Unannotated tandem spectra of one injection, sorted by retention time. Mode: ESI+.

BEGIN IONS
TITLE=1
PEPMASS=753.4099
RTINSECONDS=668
125.070 8
181.051 9
184.073 12
252.096 10
253.070 23
271.078 8
689.500 11
709.381 100
710.386 58
711.380 70
712.384 36
713.385 13
749.509 16
750.513 15
END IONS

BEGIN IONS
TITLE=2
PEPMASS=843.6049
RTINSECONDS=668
104.101 20
110.077 19
118.081 19
181.056 18
217.108 25
267.151 17
352.111 16
649.471 21
762.598 20
783.593 35
784.597 23
785.584 27
840.645 24
843.611 100
END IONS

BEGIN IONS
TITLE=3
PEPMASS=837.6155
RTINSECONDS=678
295.119 14
296.118 12
300.158 11
308.149 8
318.170 8
319.170 8
328.153 7
346.164 63
347.165 15
364.175 100
365.178 32
476.302 20
782.556 7
834.546 18
END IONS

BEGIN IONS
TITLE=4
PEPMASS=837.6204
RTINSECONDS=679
277.107 14
282.146 8
295.115 14
296.121 8
300.157 9
318.170 10
319.170 8
328.155 17
346.164 100
347.170 23
364.177 96
365.178 28
476.301 20
834.544 13
END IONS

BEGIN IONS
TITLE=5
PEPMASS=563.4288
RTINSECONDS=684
101.055 12
184.885 14
264.269 20
265.177 12
310.313 18
311.304 12
328.115 12
339.198 14
404.073 12
451.311 26
452.301 14
515.341 12
561.405 15
563.430 100
END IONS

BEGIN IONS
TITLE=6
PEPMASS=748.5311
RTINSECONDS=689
184.069 8
246.146 7
251.090 14
256.132 6
274.144 19
292.157 11
302.137 15
320.150 100
321.152 13
338.158 15
450.289 9
688.509 11
745.544 6
748.529 46
END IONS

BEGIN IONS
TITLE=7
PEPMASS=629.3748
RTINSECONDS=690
175.125 11
189.156 11
239.096 29
263.202 13
317.206 11
318.206 12
318.734 12
319.228 13
359.035 12
388.204 11
437.827 14
444.352 12
475.776 14
629.375 100
END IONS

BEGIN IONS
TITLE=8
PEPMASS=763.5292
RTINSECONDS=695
101.065 15
120.962 11
124.991 10
164.004 11
184.070 100
185.078 11
701.485 12
759.571 36
760.482 11
760.573 11
761.518 45
761.590 14
761.643 9
763.534 46
END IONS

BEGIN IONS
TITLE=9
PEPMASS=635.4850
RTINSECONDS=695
83.052 14
191.129 14
192.131 18
221.136 14
257.017 14
311.291 18
323.321 18
353.228 24
577.438 16
632.488 30
633.423 24
633.494 40
633.620 14
635.485 100
END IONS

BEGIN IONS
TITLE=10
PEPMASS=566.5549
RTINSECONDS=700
109.060 22
124.077 7
137.056 6
153.051 14
181.047 100
181.080 6
199.057 15
242.170 6
264.269 26
265.269 6
282.281 10
283.277 7
309.333 6
310.314 9
END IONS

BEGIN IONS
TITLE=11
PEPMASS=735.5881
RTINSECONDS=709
101.064 10
184.070 16
251.132 13
280.134 10
363.192 14
391.261 100
392.258 16
409.264 21
521.397 40
522.403 18
539.404 12
575.507 10
651.534 16
735.584 23
END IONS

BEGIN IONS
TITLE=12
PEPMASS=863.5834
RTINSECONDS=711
237.115 17
245.081 19
291.080 14
293.187 15
311.102 33
311.124 21
342.763 16
351.110 17
361.143 15
391.261 16
803.554 17
861.577 89
861.682 15
863.582 100
END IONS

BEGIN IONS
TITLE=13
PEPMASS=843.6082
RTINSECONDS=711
137.120 15
164.992 18
251.165 14
273.139 14
282.265 13
311.118 14
316.159 13
347.177 14
436.288 15
601.779 13
632.457 13
784.607 17
839.609 13
843.602 100
END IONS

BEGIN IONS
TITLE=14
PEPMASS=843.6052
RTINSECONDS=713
184.067 12
216.915 12
244.105 12
496.477 13
500.089 14
522.358 12
633.607 13
762.621 18
775.534 18
781.553 12
784.585 18
809.565 14
840.548 16
843.612 100
END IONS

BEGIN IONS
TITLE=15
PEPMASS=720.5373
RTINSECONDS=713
107.079 12
161.128 11
184.068 21
280.158 12
385.158 12
392.278 26
449.246 11
452.297 13
564.427 25
576.506 27
577.522 12
578.511 16
608.413 13
720.543 100
END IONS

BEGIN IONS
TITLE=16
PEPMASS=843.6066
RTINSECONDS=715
148.958 11
262.170 12
280.738 11
333.109 12
337.093 11
341.168 12
346.153 12
351.120 13
392.212 12
503.201 12
761.589 12
782.580 16
783.595 12
843.609 100
END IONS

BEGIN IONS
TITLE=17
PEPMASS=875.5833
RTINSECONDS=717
105.066 10
113.130 9
305.098 9
306.102 11
323.110 16
380.178 11
397.271 9
453.245 9
763.448 11
808.575 10
815.565 11
872.619 89
873.623 52
875.585 100
END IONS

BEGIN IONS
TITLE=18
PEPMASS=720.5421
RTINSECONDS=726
278.163 7
280.147 8
288.113 7
307.311 8
384.169 7
392.282 10
436.273 8
496.289 18
576.502 17
577.514 7
608.418 30
609.415 19
610.435 7
720.544 100
END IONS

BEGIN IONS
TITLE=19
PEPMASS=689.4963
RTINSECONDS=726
95.081 8
137.060 6
177.058 7
234.024 7
268.986 6
296.908 7
466.234 8
512.475 8
577.370 20
578.370 7
584.583 9
686.528 7
687.529 9
689.498 100
END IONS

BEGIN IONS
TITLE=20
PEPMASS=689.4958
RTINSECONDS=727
147.042 4
149.056 8
269.100 4
290.700 4
313.133 6
329.668 4
465.246 8
466.258 5
549.486 4
577.363 16
578.371 12
579.401 5
687.538 5
689.498 100
END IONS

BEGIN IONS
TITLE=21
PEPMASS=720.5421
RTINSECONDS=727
142.026 11
184.068 11
306.132 10
324.142 15
436.269 16
452.283 11
502.389 12
548.383 17
575.500 20
577.512 18
608.412 40
609.426 19
718.557 19
720.541 100
END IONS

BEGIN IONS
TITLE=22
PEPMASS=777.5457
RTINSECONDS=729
158.955 10
184.065 17
239.093 11
249.072 15
267.082 15
267.166 10
280.085 15
341.162 10
597.491 17
717.521 10
721.472 15
774.644 14
775.533 45
777.547 100
END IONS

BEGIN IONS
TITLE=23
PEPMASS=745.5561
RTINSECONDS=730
125.091 13
184.070 32
195.054 13
227.171 14
240.063 14
247.070 15
616.189 14
634.453 14
689.503 28
742.523 21
743.490 17
743.603 15
743.694 14
745.556 100
END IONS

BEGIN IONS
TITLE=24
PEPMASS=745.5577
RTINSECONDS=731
83.077 15
132.101 14
168.078 14
177.108 15
184.074 54
239.060 14
575.509 13
603.536 38
605.545 34
645.555 15
680.465 14
742.531 22
743.576 16
745.556 100
END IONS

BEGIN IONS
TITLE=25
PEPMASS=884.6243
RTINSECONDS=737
235.101 19
261.074 21
280.091 22
281.094 17
283.022 29
325.091 18
336.145 22
375.232 19
523.353 18
822.648 34
823.647 18
881.658 19
882.661 20
884.625 100
END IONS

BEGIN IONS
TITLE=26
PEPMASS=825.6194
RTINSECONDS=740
98.064 14
146.982 25
166.025 14
264.265 18
278.141 14
325.088 20
480.330 15
543.443 14
645.485 16
757.578 16
760.483 22
822.643 100
823.542 16
823.643 55
END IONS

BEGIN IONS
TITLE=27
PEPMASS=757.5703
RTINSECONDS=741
155.181 6
168.158 6
183.994 6
184.072 100
185.071 8
281.059 7
323.185 5
416.037 7
432.284 6
502.347 6
645.450 12
646.456 7
691.516 10
757.570 93
END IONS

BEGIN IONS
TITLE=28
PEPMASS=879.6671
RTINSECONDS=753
303.176 16
307.083 24
325.089 14
330.173 20
374.160 100
392.170 98
448.234 43
450.234 18
504.291 18
808.581 15
875.577 17
876.591 22
877.577 16
877.697 17
END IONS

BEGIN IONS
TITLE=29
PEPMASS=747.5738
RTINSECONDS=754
101.067 16
156.184 16
208.887 15
379.205 15
566.926 18
603.536 15
603.575 15
605.539 24
606.561 20
633.469 18
635.445 21
743.587 17
745.089 15
747.573 100
END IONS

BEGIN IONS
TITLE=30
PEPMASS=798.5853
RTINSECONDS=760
101.065 4
118.082 5
149.057 4
181.048 11
253.068 9
293.166 4
310.136 7
349.148 7
423.221 4
442.266 4
552.408 4
560.528 5
686.461 7
798.585 100
END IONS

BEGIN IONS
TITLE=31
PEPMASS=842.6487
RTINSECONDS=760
235.092 30
251.095 17
261.073 40
264.265 17
279.087 96
280.087 22
281.100 17
297.095 100
298.098 31
409.224 29
410.225 20
704.519 15
780.583 18
842.638 50
END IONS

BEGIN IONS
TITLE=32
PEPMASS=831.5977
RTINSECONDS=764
146.993 17
152.075 18
154.128 17
184.070 19
206.061 20
226.247 20
648.626 17
649.640 25
652.618 18
703.507 32
704.514 19
761.487 17
773.496 17
831.599 100
END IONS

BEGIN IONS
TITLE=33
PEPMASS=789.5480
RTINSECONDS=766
181.047 19
184.071 100
256.129 18
258.147 17
279.083 32
280.090 16
297.096 28
298.089 16
348.142 63
349.141 14
649.518 15
729.521 16
730.523 16
789.548 96
END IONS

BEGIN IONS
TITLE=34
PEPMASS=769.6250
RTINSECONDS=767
86.094 9
109.092 8
110.065 8
165.168 8
184.075 10
195.000 10
330.267 8
627.525 17
703.509 100
704.516 29
705.516 12
706.517 10
723.491 8
767.418 8
END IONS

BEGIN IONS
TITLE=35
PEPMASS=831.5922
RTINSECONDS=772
165.110 28
166.095 59
167.095 13
172.140 13
184.071 17
264.269 42
308.079 12
325.095 16
405.083 10
630.616 11
648.635 12
649.630 11
773.510 11
831.593 100
END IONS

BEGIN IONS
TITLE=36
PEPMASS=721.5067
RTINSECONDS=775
184.070 9
551.331 9
552.330 5
577.513 5
579.520 6
605.549 11
607.396 12
608.405 7
663.460 8
666.484 9
685.437 100
686.445 5
718.527 5
718.565 6
END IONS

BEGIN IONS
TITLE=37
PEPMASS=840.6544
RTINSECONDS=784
164.992 15
176.115 16
180.083 12
180.111 13
207.994 12
251.091 14
279.087 100
291.137 13
297.097 93
298.102 18
355.073 12
451.220 12
617.504 17
780.528 13
END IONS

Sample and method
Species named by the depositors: Homo sapiens
Acquired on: maXis
Study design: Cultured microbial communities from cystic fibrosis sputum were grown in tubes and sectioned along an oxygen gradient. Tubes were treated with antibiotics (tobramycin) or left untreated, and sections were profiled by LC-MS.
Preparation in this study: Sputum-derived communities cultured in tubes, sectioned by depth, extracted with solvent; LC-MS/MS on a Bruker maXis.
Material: sputum culture section
Title: 3D WinCF Tubes
Repository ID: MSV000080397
